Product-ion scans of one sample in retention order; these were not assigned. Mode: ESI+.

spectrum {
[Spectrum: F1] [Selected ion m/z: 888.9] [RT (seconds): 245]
ProductMz | rel. int.
----- | -----
887.4 | 32
881.4 | 25
806.4 | 26
748.4 | 25
681.8 | 26
652.3 | 23
651.3 | 24
487.2 | 69
387.2 | 25
370.2 | 28
341.2 | 65
313.2 | 31
268.1 | 28
243.1 | 29
242.1 | 100
171.1 | 45
155.1 | 24
120.1 | 39
}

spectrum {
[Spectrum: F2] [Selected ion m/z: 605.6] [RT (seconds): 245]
ProductMz | rel. int.
----- | -----
571.2 | 43
558.2 | 43
534.2 | 56
530.9 | 43
496.2 | 40
495.2 | 44
398.6 | 40
371.6 | 42
362.1 | 49
356.6 | 43
287.6 | 44
282.2 | 43
278.1 | 44
213.0 | 40
143.1 | 100
127.1 | 80
102.7 | 41
101.1 | 67
}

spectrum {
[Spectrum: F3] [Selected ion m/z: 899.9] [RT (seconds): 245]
ProductMz | rel. int.
----- | -----
836.9 | 34
835.9 | 44
826.9 | 31
810.9 | 28
658.4 | 26
635.3 | 28
487.3 | 30
405.7 | 25
369.1 | 25
341.2 | 56
339.2 | 37
243.1 | 26
242.1 | 100
237.1 | 25
169.1 | 28
157.1 | 25
122.0 | 26
70.3 | 24
}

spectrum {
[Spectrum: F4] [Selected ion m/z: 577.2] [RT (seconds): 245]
ProductMz | rel. int.
----- | -----
577.3 | 12
577.2 | 100
558.7 | 13
494.3 | 12
447.2 | 26
430.1 | 13
374.1 | 14
370.7 | 12
342.1 | 12
333.1 | 19
332.1 | 21
267.1 | 15
197.1 | 13
196.1 | 30
156.1 | 12
141.0 | 12
139.1 | 23
122.1 | 15
}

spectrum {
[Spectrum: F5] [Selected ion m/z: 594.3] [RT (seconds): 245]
ProductMz | rel. int.
----- | -----
580.9 | 32
560.9 | 34
532.3 | 33
484.6 | 37
473.7 | 39
394.2 | 37
351.2 | 33
339.1 | 32
283.1 | 41
279.6 | 36
261.1 | 47
242.1 | 100
235.1 | 30
226.1 | 46
210.1 | 32
177.1 | 32
171.1 | 53
147.1 | 30
}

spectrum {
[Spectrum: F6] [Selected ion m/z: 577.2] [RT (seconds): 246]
ProductMz | rel. int.
----- | -----
577.3 | 16
577.2 | 100
538.2 | 13
468.2 | 11
447.2 | 12
409.9 | 13
368.6 | 16
350.2 | 13
333.1 | 23
332.1 | 12
267.1 | 14
245.1 | 13
229.1 | 11
203.0 | 11
169.1 | 13
141.1 | 12
139.1 | 40
88.0 | 11
}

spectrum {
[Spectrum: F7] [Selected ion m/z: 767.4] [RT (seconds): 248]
ProductMz | rel. int.
----- | -----
694.3 | 36
597.3 | 33
590.8 | 36
528.2 | 39
517.2 | 31
502.2 | 35
495.2 | 31
444.2 | 30
437.7 | 31
430.2 | 31
421.2 | 30
416.2 | 31
372.5 | 29
352.7 | 30
290.1 | 49
290.1 | 34
244.1 | 100
239.1 | 36
}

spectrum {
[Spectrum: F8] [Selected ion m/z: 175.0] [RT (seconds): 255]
ProductMz | rel. int.
----- | -----
175.0 | 100
159.0 | 16
154.9 | 12
152.9 | 16
149.0 | 21
143.0 | 16
139.0 | 20
136.6 | 18
135.0 | 18
134.9 | 14
130.1 | 14
123.0 | 17
120.9 | 16
118.0 | 14
116.9 | 19
66.4 | 14
57.0 | 15
52.9 | 21
}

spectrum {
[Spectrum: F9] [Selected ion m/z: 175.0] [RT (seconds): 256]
ProductMz | rel. int.
----- | -----
175.0 | 61
159.0 | 25
159.0 | 35
158.0 | 29
157.0 | 34
157.0 | 80
139.0 | 100
134.9 | 32
134.0 | 36
131.1 | 28
125.0 | 25
124.8 | 30
120.9 | 26
116.0 | 34
107.0 | 32
66.4 | 28
60.4 | 32
46.3 | 29
}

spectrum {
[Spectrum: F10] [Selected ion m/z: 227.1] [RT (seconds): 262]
ProductMz | rel. int.
----- | -----
200.9 | 31
191.9 | 24
186.0 | 24
167.9 | 24
164.4 | 28
159.0 | 23
158.0 | 24
157.0 | 48
155.9 | 30
149.0 | 26
141.0 | 25
139.0 | 100
138.9 | 23
134.9 | 28
121.0 | 44
106.0 | 27
105.0 | 30
58.2 | 24
}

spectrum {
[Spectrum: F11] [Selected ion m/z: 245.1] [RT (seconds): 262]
ProductMz | rel. int.
----- | -----
245.1 | 23
237.9 | 21
231.4 | 22
217.0 | 19
176.9 | 18
155.9 | 21
154.1 | 23
154.1 | 100
137.4 | 20
137.1 | 18
130.1 | 21
120.2 | 19
120.1 | 49
114.1 | 22
112.0 | 35
103.1 | 28
99.5 | 18
98.1 | 25
}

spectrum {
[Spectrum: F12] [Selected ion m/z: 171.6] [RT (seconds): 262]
ProductMz | rel. int.
----- | -----
168.1 | 54
157.0 | 53
143.5 | 44
143.5 | 59
143.0 | 100
134.9 | 37
125.0 | 44
117.9 | 39
117.0 | 14
116.9 | 34
116.0 | 42
112.0 | 52
107.0 | 31
99.0 | 39
89.0 | 43
87.8 | 43
74.6 | 46
55.0 | 25
}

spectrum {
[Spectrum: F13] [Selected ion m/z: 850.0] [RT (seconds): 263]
ProductMz | rel. int.
----- | -----
847.9 | 54
808.0 | 71
595.3 | 36
583.3 | 48
422.2 | 40
365.2 | 50
353.2 | 36
338.2 | 38
337.2 | 100
321.2 | 37
269.1 | 40
267.1 | 41
266.1 | 71
254.2 | 38
173.1 | 52
171.1 | 51
169.1 | 40
79.2 | 35
}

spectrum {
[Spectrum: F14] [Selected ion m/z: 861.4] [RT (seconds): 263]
ProductMz | rel. int.
----- | -----
861.4 | 100
854.9 | 59
791.3 | 68
732.4 | 61
686.3 | 57
575.3 | 59
551.6 | 81
548.9 | 61
529.3 | 59
423.2 | 68
394.2 | 64
365.2 | 61
353.2 | 91
295.6 | 75
207.1 | 59
169.1 | 61
113.1 | 80
99.6 | 57
}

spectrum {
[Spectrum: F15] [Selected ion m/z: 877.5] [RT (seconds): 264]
ProductMz | rel. int.
----- | -----
789.8 | 34
724.4 | 32
666.9 | 34
611.3 | 49
608.4 | 38
423.2 | 51
422.2 | 99
365.2 | 100
337.2 | 97
318.2 | 31
301.2 | 30
284.2 | 37
244.1 | 35
214.1 | 31
169.1 | 31
156.1 | 32
155.1 | 34
143.1 | 40
}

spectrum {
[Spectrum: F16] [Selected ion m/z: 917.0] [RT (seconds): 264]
ProductMz | rel. int.
----- | -----
907.1 | 37
790.0 | 70
735.0 | 44
729.9 | 45
678.0 | 100
676.0 | 38
630.2 | 41
566.0 | 42
566.0 | 35
454.0 | 44
411.9 | 56
399.2 | 38
337.2 | 35
250.9 | 36
249.6 | 34
238.9 | 40
176.0 | 40
171.1 | 36
}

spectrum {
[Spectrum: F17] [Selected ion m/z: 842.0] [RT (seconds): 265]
ProductMz | rel. int.
----- | -----
758.5 | 27
751.4 | 29
750.4 | 28
581.0 | 28
485.8 | 28
422.2 | 79
394.2 | 35
365.2 | 33
365.2 | 62
354.7 | 32
337.2 | 100
268.1 | 35
266.1 | 38
254.1 | 30
203.7 | 28
194.8 | 30
171.1 | 64
144.1 | 31
}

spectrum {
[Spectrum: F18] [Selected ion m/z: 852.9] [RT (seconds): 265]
ProductMz | rel. int.
----- | -----
852.9 | 100
750.4 | 25
729.7 | 25
704.3 | 30
659.0 | 29
593.8 | 25
587.8 | 30
577.3 | 26
522.2 | 27
515.3 | 25
472.7 | 27
422.2 | 43
405.2 | 26
394.2 | 25
365.2 | 29
337.2 | 25
298.2 | 27
170.1 | 24
}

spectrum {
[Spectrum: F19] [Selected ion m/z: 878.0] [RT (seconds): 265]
ProductMz | rel. int.
----- | -----
823.1 | 30
713.2 | 30
601.3 | 28
592.7 | 35
535.3 | 45
492.7 | 35
423.3 | 28
422.2 | 100
378.2 | 27
365.2 | 59
343.1 | 27
338.2 | 30
337.2 | 70
180.5 | 27
157.1 | 27
155.1 | 33
127.1 | 34
81.7 | 29
}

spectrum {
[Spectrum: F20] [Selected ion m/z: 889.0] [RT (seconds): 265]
ProductMz | rel. int.
----- | -----
889.0 | 100
812.9 | 78
788.2 | 72
766.6 | 66
755.4 | 65
745.3 | 72
657.2 | 65
620.0 | 68
550.2 | 63
497.7 | 65
489.7 | 73
422.2 | 82
338.2 | 63
225.2 | 62
177.1 | 74
155.1 | 61
152.1 | 67
131.1 | 62
}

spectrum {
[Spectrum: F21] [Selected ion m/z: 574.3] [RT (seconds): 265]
ProductMz | rel. int.
----- | -----
514.8 | 48
492.3 | 43
447.5 | 42
444.2 | 100
434.7 | 48
433.2 | 47
420.2 | 42
419.7 | 47
386.7 | 46
375.1 | 42
365.2 | 48
364.7 | 44
321.1 | 44
300.1 | 43
297.1 | 47
171.1 | 46
129.1 | 48
116.1 | 49
}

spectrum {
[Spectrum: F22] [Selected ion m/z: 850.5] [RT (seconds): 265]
ProductMz | rel. int.
----- | -----
808.0 | 41
734.8 | 49
678.9 | 38
575.3 | 39
547.1 | 42
537.3 | 47
531.3 | 42
516.4 | 38
423.2 | 40
422.2 | 100
416.7 | 40
365.2 | 40
337.2 | 84
249.6 | 44
238.1 | 42
235.3 | 53
173.1 | 46
132.1 | 38
}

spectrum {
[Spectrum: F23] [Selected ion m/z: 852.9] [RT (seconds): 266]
ProductMz | rel. int.
----- | -----
852.9 | 100
813.4 | 37
812.4 | 34
804.4 | 47
745.4 | 23
730.4 | 35
585.8 | 26
559.3 | 23
423.2 | 26
422.2 | 71
352.2 | 25
338.2 | 27
338.2 | 26
337.2 | 35
337.2 | 44
266.1 | 26
212.1 | 31
110.0 | 22
}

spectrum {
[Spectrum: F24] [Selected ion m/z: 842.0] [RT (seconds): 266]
ProductMz | rel. int.
----- | -----
750.4 | 30
575.8 | 35
575.3 | 26
566.3 | 23
536.3 | 25
423.2 | 33
422.3 | 24
422.2 | 100
383.2 | 23
366.2 | 25
337.2 | 67
330.2 | 27
256.2 | 25
245.0 | 23
210.1 | 23
173.1 | 55
169.1 | 31
139.7 | 25
}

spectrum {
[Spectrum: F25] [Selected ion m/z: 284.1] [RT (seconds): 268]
ProductMz | rel. int.
----- | -----
271.4 | 23
247.2 | 20
244.4 | 27
235.9 | 21
235.0 | 19
221.0 | 22
198.9 | 34
181.9 | 26
170.0 | 17
166.0 | 26
160.1 | 17
132.1 | 21
130.1 | 100
129.6 | 18
117.1 | 21
115.1 | 22
103.1 | 17
81.4 | 20
}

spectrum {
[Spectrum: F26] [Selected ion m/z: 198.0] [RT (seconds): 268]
ProductMz | rel. int.
----- | -----
193.0 | 50
175.0 | 70
159.0 | 40
157.5 | 31
157.0 | 75
141.0 | 63
139.0 | 100
123.9 | 26
123.0 | 36
120.9 | 27
113.6 | 27
107.0 | 25
100.7 | 28
91.9 | 33
85.2 | 29
77.2 | 35
74.6 | 30
70.3 | 25
}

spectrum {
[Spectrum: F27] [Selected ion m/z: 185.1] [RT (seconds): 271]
ProductMz | rel. int.
----- | -----
175.0 | 68
175.0 | 45
145.0 | 47
143.0 | 41
135.0 | 48
134.9 | 38
134.0 | 100
128.9 | 36
125.0 | 36
125.0 | 81
116.9 | 57
116.0 | 51
107.0 | 43
100.9 | 38
98.0 | 39
97.3 | 50
88.9 | 41
85.0 | 41
}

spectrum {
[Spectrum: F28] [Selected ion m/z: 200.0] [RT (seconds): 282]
ProductMz | rel. int.
----- | -----
177.0 | 29
176.0 | 34
175.0 | 32
168.6 | 38
168.1 | 29
163.5 | 33
160.0 | 33
159.0 | 56
158.0 | 30
142.0 | 43
141.0 | 93
140.0 | 30
139.0 | 100
129.0 | 28
129.0 | 34
123.0 | 49
121.0 | 47
109.4 | 30
}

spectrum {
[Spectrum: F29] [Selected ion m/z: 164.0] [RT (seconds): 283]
ProductMz | rel. int.
----- | -----
157.0 | 29
153.0 | 25
136.1 | 35
135.1 | 32
134.9 | 47
134.3 | 23
133.8 | 36
125.4 | 53
116.0 | 100
107.0 | 52
84.3 | 50
}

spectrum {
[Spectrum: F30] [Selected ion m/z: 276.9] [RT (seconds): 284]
ProductMz | rel. int.
----- | -----
248.9 | 24
243.4 | 24
242.9 | 24
236.0 | 31
235.0 | 100
224.9 | 23
218.9 | 23
216.9 | 32
213.9 | 26
199.0 | 29
198.9 | 39
182.9 | 28
165.9 | 30
154.9 | 23
134.9 | 31
116.9 | 41
96.6 | 27
92.8 | 23
}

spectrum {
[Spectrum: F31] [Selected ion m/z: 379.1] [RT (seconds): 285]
ProductMz | rel. int.
----- | -----
356.9 | 21
353.4 | 30
350.9 | 22
341.5 | 21
315.9 | 21
304.9 | 22
299.1 | 30
276.8 | 22
272.9 | 22
244.9 | 26
226.6 | 25
196.1 | 23
173.1 | 23
172.1 | 21
171.1 | 100
145.0 | 23
139.1 | 24
50.8 | 21
}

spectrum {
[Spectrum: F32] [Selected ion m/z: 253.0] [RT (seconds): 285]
ProductMz | rel. int.
----- | -----
253.0 | 48
248.9 | 30
235.9 | 29
234.9 | 100
221.9 | 29
218.9 | 51
216.9 | 27
214.9 | 28
211.0 | 27
205.9 | 34
201.0 | 30
200.9 | 30
198.9 | 47
181.1 | 29
158.9 | 27
157.0 | 35
135.0 | 33
98.1 | 29
}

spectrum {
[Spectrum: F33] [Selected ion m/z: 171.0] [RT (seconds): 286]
ProductMz | rel. int.
----- | -----
171.0 | 55
165.4 | 49
153.0 | 36
153.0 | 100
147.7 | 46
143.0 | 91
136.9 | 41
134.9 | 40
131.3 | 24
131.0 | 20
117.0 | 65
116.9 | 36
76.0 | 32
}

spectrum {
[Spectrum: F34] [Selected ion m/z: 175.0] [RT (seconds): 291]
ProductMz | rel. int.
----- | -----
175.0 | 33
160.9 | 22
157.0 | 100
153.0 | 24
146.9 | 30
145.1 | 19
144.0 | 34
139.0 | 22
139.0 | 69
134.9 | 18
132.9 | 27
127.3 | 21
125.2 | 25
125.0 | 29
122.9 | 29
117.0 | 22
116.9 | 23
78.4 | 22
}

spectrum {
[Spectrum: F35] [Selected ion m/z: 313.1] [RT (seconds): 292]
ProductMz | rel. int.
----- | -----
312.9 | 73
294.9 | 100
286.9 | 47
277.9 | 54
276.9 | 49
269.9 | 48
267.9 | 43
258.9 | 52
253.1 | 46
246.9 | 48
235.1 | 59
232.9 | 39
208.9 | 42
197.0 | 40
176.4 | 60
162.9 | 42
153.1 | 49
115.1 | 41
}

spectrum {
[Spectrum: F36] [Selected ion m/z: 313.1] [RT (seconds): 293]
ProductMz | rel. int.
----- | -----
312.9 | 42
297.2 | 35
294.9 | 73
290.9 | 29
278.9 | 30
277.9 | 34
272.4 | 29
269.9 | 31
258.9 | 100
234.9 | 31
213.1 | 28
206.9 | 29
198.9 | 29
198.9 | 30
140.9 | 28
94.0 | 30
80.5 | 32
56.8 | 31
}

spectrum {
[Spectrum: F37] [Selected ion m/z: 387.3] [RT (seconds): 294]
ProductMz | rel. int.
----- | -----
324.3 | 15
314.9 | 16
305.9 | 20
298.9 | 20
286.9 | 20
275.4 | 18
271.9 | 21
268.9 | 18
266.0 | 21
260.9 | 17
244.4 | 15
206.2 | 19
206.1 | 18
205.1 | 100
188.9 | 16
178.1 | 67
160.1 | 16
101.6 | 15
}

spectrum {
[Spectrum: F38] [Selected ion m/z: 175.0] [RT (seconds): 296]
ProductMz | rel. int.
----- | -----
175.0 | 75
164.0 | 30
159.0 | 37
157.0 | 32
155.0 | 31
145.9 | 27
139.4 | 23
139.0 | 100
136.5 | 26
134.9 | 26
134.0 | 30
121.0 | 60
120.9 | 23
116.9 | 23
116.5 | 29
116.0 | 33
98.0 | 27
58.4 | 23
}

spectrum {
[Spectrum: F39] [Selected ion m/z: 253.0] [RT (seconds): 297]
ProductMz | rel. int.
----- | -----
253.0 | 27
234.9 | 100
221.9 | 33
219.9 | 21
217.5 | 25
216.9 | 42
208.9 | 24
200.9 | 28
198.9 | 37
183.9 | 21
180.9 | 37
175.0 | 27
165.9 | 22
103.1 | 28
101.1 | 24
96.4 | 21
79.7 | 26
48.2 | 19
}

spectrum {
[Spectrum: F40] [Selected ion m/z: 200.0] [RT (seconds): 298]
ProductMz | rel. int.
----- | -----
195.0 | 22
194.0 | 20
178.0 | 28
177.0 | 46
176.0 | 21
175.0 | 86
171.0 | 21
159.0 | 100
158.0 | 33
157.0 | 65
143.0 | 27
141.0 | 57
139.0 | 23
134.9 | 21
123.0 | 36
121.0 | 45
92.9 | 21
69.2 | 22
}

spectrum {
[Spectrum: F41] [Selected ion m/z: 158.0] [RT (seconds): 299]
ProductMz | rel. int.
----- | -----
153.0 | 15
144.0 | 25
138.9 | 25
135.9 | 7
134.9 | 13
134.4 | 6
134.0 | 100
131.4 | 5
125.0 | 21
121.0 | 27
117.0 | 22
116.9 | 22
107.0 | 17
98.0 | 25
98.0 | 32
89.0 | 17
}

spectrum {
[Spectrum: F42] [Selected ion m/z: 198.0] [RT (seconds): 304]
ProductMz | rel. int.
----- | -----
186.9 | 19
177.0 | 26
175.0 | 32
159.0 | 28
158.0 | 20
157.0 | 100
151.0 | 15
141.0 | 20
140.0 | 21
139.0 | 82
138.9 | 22
137.9 | 15
122.9 | 14
121.1 | 21
116.0 | 17
97.0 | 18
50.7 | 15
46.2 | 18
}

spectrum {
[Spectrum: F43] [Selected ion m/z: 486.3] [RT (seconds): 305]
ProductMz | rel. int.
----- | -----
486.3 | 100
435.8 | 28
434.7 | 37
432.6 | 27
411.8 | 33
410.9 | 31
405.8 | 43
394.8 | 36
392.8 | 42
353.9 | 27
335.2 | 36
332.9 | 33
314.9 | 28
308.9 | 34
262.4 | 41
231.1 | 40
193.1 | 41
98.3 | 41
}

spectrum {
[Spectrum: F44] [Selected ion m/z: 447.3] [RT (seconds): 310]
ProductMz | rel. int.
----- | -----
447.3 | 100
421.9 | 17
418.8 | 22
397.7 | 22
383.8 | 24
360.4 | 16
319.4 | 23
314.9 | 27
305.8 | 23
275.9 | 21
245.9 | 20
245.1 | 20
211.5 | 18
183.0 | 15
173.0 | 23
138.6 | 22
135.0 | 25
72.7 | 16
}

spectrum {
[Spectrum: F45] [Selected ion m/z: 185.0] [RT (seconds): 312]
ProductMz | rel. int.
----- | -----
185.0 | 33
175.0 | 30
173.0 | 35
171.0 | 25
145.5 | 36
145.0 | 30
143.5 | 31
143.0 | 29
134.9 | 25
134.0 | 100
125.0 | 35
117.0 | 34
116.0 | 27
107.5 | 25
107.0 | 52
98.0 | 49
92.5 | 32
74.2 | 32
}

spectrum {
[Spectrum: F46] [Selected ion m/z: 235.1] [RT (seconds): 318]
ProductMz | rel. int.
----- | -----
234.9 | 100
200.3 | 35
200.3 | 39
199.9 | 41
198.9 | 35
194.0 | 39
188.7 | 37
182.9 | 36
178.9 | 40
173.9 | 43
162.9 | 34
157.0 | 45
155.9 | 36
152.0 | 35
150.9 | 74
139.0 | 31
121.0 | 31
84.8 | 37
}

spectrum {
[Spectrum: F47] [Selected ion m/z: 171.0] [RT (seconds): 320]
ProductMz | rel. int.
----- | -----
171.0 | 56
164.0 | 44
134.9 | 100
134.0 | 37
130.0 | 16
116.9 | 84
107.5 | 41
59.4 | 35
}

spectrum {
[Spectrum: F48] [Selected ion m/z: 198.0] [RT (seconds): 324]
ProductMz | rel. int.
----- | -----
194.9 | 38
175.0 | 60
172.0 | 34
159.0 | 28
158.0 | 27
157.0 | 100
141.0 | 55
140.0 | 27
139.0 | 58
139.0 | 94
129.2 | 28
126.8 | 26
123.1 | 41
120.9 | 79
112.0 | 27
100.9 | 29
73.3 | 35
67.1 | 28
}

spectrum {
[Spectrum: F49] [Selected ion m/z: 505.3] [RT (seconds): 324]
ProductMz | rel. int.
----- | -----
505.3 | 100
451.9 | 20
420.2 | 17
395.3 | 23
393.2 | 23
389.3 | 21
382.9 | 23
382.5 | 18
380.8 | 23
375.5 | 26
354.1 | 22
351.2 | 20
329.9 | 18
329.8 | 17
321.8 | 17
303.2 | 21
284.7 | 24
205.1 | 20
}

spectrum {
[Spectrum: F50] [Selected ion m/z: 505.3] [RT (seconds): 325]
ProductMz | rel. int.
----- | -----
505.3 | 100
505.3 | 44
418.9 | 26
407.9 | 36
392.3 | 28
389.2 | 31
382.3 | 31
356.8 | 30
350.4 | 32
284.2 | 36
263.1 | 25
250.2 | 38
237.1 | 28
202.9 | 35
159.1 | 27
142.1 | 32
127.0 | 37
123.1 | 26
}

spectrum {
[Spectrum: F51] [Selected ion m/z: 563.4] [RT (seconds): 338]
ProductMz | rel. int.
----- | -----
563.4 | 100
529.5 | 40
525.3 | 37
523.3 | 33
502.8 | 36
449.2 | 44
416.2 | 39
365.2 | 31
350.9 | 39
332.4 | 40
296.9 | 33
292.9 | 32
290.7 | 30
265.2 | 42
261.1 | 39
230.6 | 31
181.9 | 31
133.1 | 43
}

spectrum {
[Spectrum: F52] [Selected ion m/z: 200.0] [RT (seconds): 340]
ProductMz | rel. int.
----- | -----
194.9 | 22
193.0 | 30
177.0 | 61
175.0 | 100
169.0 | 25
159.0 | 23
159.0 | 60
157.0 | 21
156.0 | 21
141.0 | 44
139.9 | 19
138.9 | 26
122.0 | 21
121.0 | 32
119.0 | 29
107.0 | 29
92.9 | 19
57.3 | 21
}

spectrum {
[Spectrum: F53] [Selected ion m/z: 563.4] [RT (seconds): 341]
ProductMz | rel. int.
----- | -----
563.4 | 100
552.3 | 15
515.3 | 14
425.2 | 17
392.1 | 15
366.2 | 16
345.3 | 19
338.4 | 18
327.9 | 14
323.3 | 21
293.1 | 14
147.1 | 16
146.1 | 15
133.1 | 16
130.0 | 15
124.6 | 18
119.8 | 17
53.6 | 15
}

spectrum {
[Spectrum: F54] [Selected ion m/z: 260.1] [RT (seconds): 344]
ProductMz | rel. int.
----- | -----
254.0 | 32
238.9 | 35
236.9 | 100
235.0 | 35
232.9 | 39
221.6 | 40
198.9 | 42
183.1 | 57
182.9 | 33
172.0 | 43
168.9 | 38
160.9 | 34
157.0 | 35
134.9 | 30
128.9 | 30
104.0 | 49
82.1 | 38
81.6 | 30
}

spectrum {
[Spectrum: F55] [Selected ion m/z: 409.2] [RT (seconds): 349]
ProductMz | rel. int.
----- | -----
409.2 | 100
396.8 | 8
368.9 | 10
362.0 | 11
360.2 | 9
350.9 | 9
330.4 | 12
321.2 | 9
298.9 | 10
292.9 | 14
289.1 | 10
275.6 | 10
274.9 | 12
237.5 | 9
222.9 | 10
201.1 | 10
157.0 | 8
101.0 | 10
}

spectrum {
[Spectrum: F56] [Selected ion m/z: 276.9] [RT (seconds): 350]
ProductMz | rel. int.
----- | -----
236.9 | 35
235.9 | 51
234.9 | 100
231.1 | 42
230.0 | 59
216.9 | 59
212.9 | 36
201.9 | 31
199.0 | 36
198.9 | 53
185.9 | 39
182.9 | 32
178.9 | 33
175.0 | 48
171.0 | 42
134.9 | 34
101.1 | 43
83.4 | 39
}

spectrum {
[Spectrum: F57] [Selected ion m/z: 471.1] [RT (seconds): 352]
ProductMz | rel. int.
----- | -----
464.8 | 32
412.9 | 41
410.1 | 31
378.9 | 45
289.2 | 29
263.1 | 29
256.9 | 29
255.0 | 33
237.0 | 37
186.0 | 30
185.0 | 33
164.0 | 30
162.1 | 36
143.0 | 51
125.0 | 100
102.4 | 45
99.0 | 32
85.4 | 35
}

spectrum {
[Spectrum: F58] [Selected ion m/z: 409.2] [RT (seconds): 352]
ProductMz | rel. int.
----- | -----
409.2 | 13
409.2 | 100
327.8 | 9
318.9 | 18
316.9 | 7
316.9 | 8
294.2 | 8
292.9 | 8
289.1 | 10
275.1 | 8
265.8 | 9
232.9 | 8
203.1 | 7
190.0 | 7
173.5 | 8
153.0 | 10
120.1 | 8
57.9 | 8
}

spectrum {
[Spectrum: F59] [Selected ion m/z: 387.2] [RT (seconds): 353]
ProductMz | rel. int.
----- | -----
360.9 | 8
329.9 | 8
314.9 | 7
296.9 | 7
170.1 | 6
121.1 | 13
120.0 | 7
119.0 | 9
106.1 | 7
106.1 | 7
105.1 | 100
103.1 | 7
92.3 | 8
91.1 | 9
62.7 | 9
59.7 | 7
56.5 | 7
47.1 | 8
}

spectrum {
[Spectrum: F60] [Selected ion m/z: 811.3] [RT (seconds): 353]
ProductMz | rel. int.
----- | -----
583.0 | 6
573.2 | 6
428.2 | 5
427.1 | 17
426.1 | 24
425.1 | 100
423.2 | 5
415.0 | 7
409.2 | 6
397.1 | 7
383.0 | 6
312.5 | 5
294.4 | 7
287.7 | 7
280.5 | 6
279.1 | 5
239.0 | 7
60.2 | 7
}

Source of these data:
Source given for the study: Actinomyces
Mass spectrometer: maXis
Title: ICBG Stuffs Upload
Keywords: proteomics
